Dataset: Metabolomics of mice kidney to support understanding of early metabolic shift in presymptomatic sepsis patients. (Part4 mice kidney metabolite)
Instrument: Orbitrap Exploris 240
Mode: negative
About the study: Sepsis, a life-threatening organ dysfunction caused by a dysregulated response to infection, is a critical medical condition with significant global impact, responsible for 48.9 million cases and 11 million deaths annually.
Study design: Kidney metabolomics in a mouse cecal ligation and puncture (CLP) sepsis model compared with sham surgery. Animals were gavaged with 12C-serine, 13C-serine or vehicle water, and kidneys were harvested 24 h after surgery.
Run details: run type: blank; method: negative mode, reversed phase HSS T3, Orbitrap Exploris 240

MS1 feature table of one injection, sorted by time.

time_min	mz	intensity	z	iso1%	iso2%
13.45	136.863	4.9e4	-	-	-
13.45	624.755	4.5e4	-	-	-
13.45	148.939	3.0e4	-	-	-
13.45	130.940	2.5e4	-	-	-
13.47	654.720	3.6e4	-	-	-
13.47	688.753	3.5e4	-	-	-
13.47	265.148	3.2e4	-	-	-
13.48	610.809	4.7e4	-	-	-
13.48	604.793	4.7e4	-	-	-
13.48	367.877	3.5e4	-	-	-
13.49	237.824	5.0e4	-	-	-
13.49	463.890	3.6e4	-	-	-
13.49	128.950	3.1e4	-	-	-
13.49	325.833	2.9e4	-	-	-
13.50	426.829	4.2e4	-	-	-
13.50	657.749	4.0e4	-	-	-
13.50	462.805	3.9e4	-	-	-
13.50	219.846	3.7e4	-	-	-
13.50	251.914	3.5e4	-	-	-
13.50	455.786	3.3e4	-	-	-
13.50	290.890	3.2e4	-	-	-
13.50	202.867	3.2e4	-	-	-
13.50	144.910	3.1e4	-	-	-
13.50	266.896	2.8e4	-	-	-
13.50	256.867	2.6e4	-	-	-
13.51	349.866	3.6e4	-	-	-
13.51	650.868	3.4e4	-	-	-
13.51	524.775	3.2e4	-	-	-
13.51	471.837	3.1e4	-	-	-
13.51	141.936	2.8e4	-	-	-
13.51	778.711	2.5e4	-	-	-
13.52	220.896	2.6e4	-	-	-
13.53	172.909	4.3e4	-	-	-
13.53	747.692	4.0e4	-	-	-
13.53	437.814	3.5e4	-	-	-
13.53	312.172	3.4e4	-	-	-
13.53	289.895	2.5e4	-	-	-
13.54	370.145	4.4e4	-	-	-
13.54	191.946	2.8e4	-	-	-
13.55	676.797	4.0e4	-	-	-
